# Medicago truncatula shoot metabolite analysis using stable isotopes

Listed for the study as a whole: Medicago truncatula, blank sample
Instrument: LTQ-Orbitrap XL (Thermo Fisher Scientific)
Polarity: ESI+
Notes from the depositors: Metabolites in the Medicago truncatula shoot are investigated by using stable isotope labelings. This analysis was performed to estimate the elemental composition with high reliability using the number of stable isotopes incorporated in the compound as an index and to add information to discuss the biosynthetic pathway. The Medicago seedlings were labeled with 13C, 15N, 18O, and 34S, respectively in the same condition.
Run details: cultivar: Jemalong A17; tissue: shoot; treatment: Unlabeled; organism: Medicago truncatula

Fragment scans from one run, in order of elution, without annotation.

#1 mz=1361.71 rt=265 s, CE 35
634.26(100) | 1122.25(48)

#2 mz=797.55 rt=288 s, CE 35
298.34(100)

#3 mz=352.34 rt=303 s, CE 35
127.09(4) | 311.23(91) | 312.27(24) | 313.26(10) | 329.03(100) | 330.08(23) |
331.16(8)

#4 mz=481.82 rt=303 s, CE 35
257.09(20) | 342.29(20) | 369.00(24) | 377.86(64) | 383.38(91) | 391.98(65) |
422.90(93) | 435.63(62) | 436.33(35) | 438.21(23) | 440.72(41) | 449.53(22) |
453.28(32) | 458.30(60) | 463.37(100) | 464.33(24) | 466.57(32) | 469.74(25)

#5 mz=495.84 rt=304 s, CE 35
371.06(17) | 392.04(15) | 397.73(14) | 405.86(41) | 422.22(19) | 435.19(22) |
435.88(16) | 437.05(33) | 449.10(55) | 450.04(44) | 454.84(100) | 458.51(21) |
472.75(37) | 473.97(19) | 475.14(21) | 477.29(62) | 478.32(36) | 485.93(22)

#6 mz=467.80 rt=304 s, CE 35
319.77(29) | 335.21(39) | 342.76(27) | 369.13(27) | 377.90(33) | 404.97(25) |
409.19(41) | 420.91(73) | 422.00(85) | 423.06(37) | 426.57(89) | 436.18(35) |
445.08(55) | 449.73(100) | 451.62(52) | 454.23(30) | 459.51(23) | 467.52(50)

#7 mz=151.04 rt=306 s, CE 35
110.08(100) | 127.95(6)

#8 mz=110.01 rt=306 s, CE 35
65.89(66) | 68.97(10) | 81.92(41) | 89.48(100) | 98.42(59)

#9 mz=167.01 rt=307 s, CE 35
126.13(9) | 127.01(100) | 144.84(17) | 149.95(7)

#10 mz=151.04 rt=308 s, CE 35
109.97(100) | 128.02(6)

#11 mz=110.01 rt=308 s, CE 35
65.90(100) | 68.98(16) | 81.93(62) | 89.51(78) | 98.45(40)

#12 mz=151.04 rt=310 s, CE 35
109.97(100) | 127.93(6)

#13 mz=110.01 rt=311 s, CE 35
65.90(100) | 69.00(14) | 81.88(71) | 89.51(58) | 98.45(33)

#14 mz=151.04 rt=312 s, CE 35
110.02(100) | 127.99(7)

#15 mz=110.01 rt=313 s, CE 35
65.95(100) | 68.98(14) | 81.92(66) | 89.49(57) | 98.42(39)

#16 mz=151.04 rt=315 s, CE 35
109.97(100) | 128.00(8)

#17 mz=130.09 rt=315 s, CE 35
84.00(100)

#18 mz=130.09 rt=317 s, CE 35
84.00(100)

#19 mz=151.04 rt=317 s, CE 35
109.99(100) | 128.02(8) | 133.09(4)

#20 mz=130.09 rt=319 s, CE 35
84.00(100)

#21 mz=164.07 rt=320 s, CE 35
102.00(100)

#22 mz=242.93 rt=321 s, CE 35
106.90(31) | 174.91(100)

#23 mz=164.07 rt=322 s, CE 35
102.05(100)

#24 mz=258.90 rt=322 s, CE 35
122.83(100) | 190.92(78)

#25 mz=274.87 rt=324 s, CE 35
122.87(34) | 190.93(100) | 206.86(57)

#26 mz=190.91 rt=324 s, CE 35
122.89(100)

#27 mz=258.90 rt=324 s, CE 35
122.91(100) | 190.88(78)

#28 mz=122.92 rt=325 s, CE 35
74.11(15) | 81.15(10) | 81.82(22) | 87.65(18) | 95.12(100) | 102.48(59) |
104.10(7)

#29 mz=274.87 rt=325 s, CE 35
122.99(33) | 191.01(100) | 206.97(58)

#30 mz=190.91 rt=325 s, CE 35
123.02(100)

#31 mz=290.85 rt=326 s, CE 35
206.89(100)

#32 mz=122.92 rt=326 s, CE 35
56.95(10) | 67.04(57) | 73.58(16) | 80.22(35) | 81.21(74) | 95.05(100) |
96.11(17) | 101.80(41) | 105.19(34) | 106.35(11) | 114.18(44)

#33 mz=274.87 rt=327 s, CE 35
122.87(36) | 190.87(100) | 206.87(58)

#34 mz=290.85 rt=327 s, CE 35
206.85(100)

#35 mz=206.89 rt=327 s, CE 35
122.88(100)

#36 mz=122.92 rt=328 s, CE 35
81.03(63) | 81.94(100) | 95.22(87) | 122.91(68)

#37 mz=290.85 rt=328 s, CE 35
206.86(100)

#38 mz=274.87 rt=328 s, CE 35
122.91(31) | 190.88(100) | 206.85(58)

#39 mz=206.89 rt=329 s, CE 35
123.02(100)

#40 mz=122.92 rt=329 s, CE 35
79.08(19) | 80.96(16) | 94.13(9) | 94.80(100) | 107.41(29) | 122.89(8)

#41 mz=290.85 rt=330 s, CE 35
206.91(100)

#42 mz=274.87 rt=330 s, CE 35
122.97(34) | 191.00(100) | 206.88(59)

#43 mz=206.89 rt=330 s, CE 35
122.89(100)

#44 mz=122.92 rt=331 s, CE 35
81.16(29) | 96.07(100)

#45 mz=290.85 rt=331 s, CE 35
206.86(100)

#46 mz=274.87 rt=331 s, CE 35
122.91(33) | 190.91(100) | 206.85(54)

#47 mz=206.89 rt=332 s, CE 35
122.97(100)

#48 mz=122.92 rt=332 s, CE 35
81.09(48) | 88.08(25) | 96.99(34) | 102.67(100)

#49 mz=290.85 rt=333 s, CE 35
206.91(100)

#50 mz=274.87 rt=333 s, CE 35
122.91(34) | 190.93(100) | 206.84(56)

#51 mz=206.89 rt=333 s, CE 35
122.84(100)

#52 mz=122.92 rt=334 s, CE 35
78.96(100)

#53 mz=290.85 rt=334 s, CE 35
206.94(100)

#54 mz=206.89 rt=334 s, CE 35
122.87(100)

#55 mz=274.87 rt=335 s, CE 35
122.86(32) | 190.92(100) | 206.91(58)

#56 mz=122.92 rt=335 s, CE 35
81.06(100) | 95.02(17)

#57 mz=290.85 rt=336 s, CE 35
206.87(100)

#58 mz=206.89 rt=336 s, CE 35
122.85(100)

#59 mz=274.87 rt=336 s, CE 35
122.90(36) | 190.92(100) | 206.89(59)

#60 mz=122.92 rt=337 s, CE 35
95.05(100)
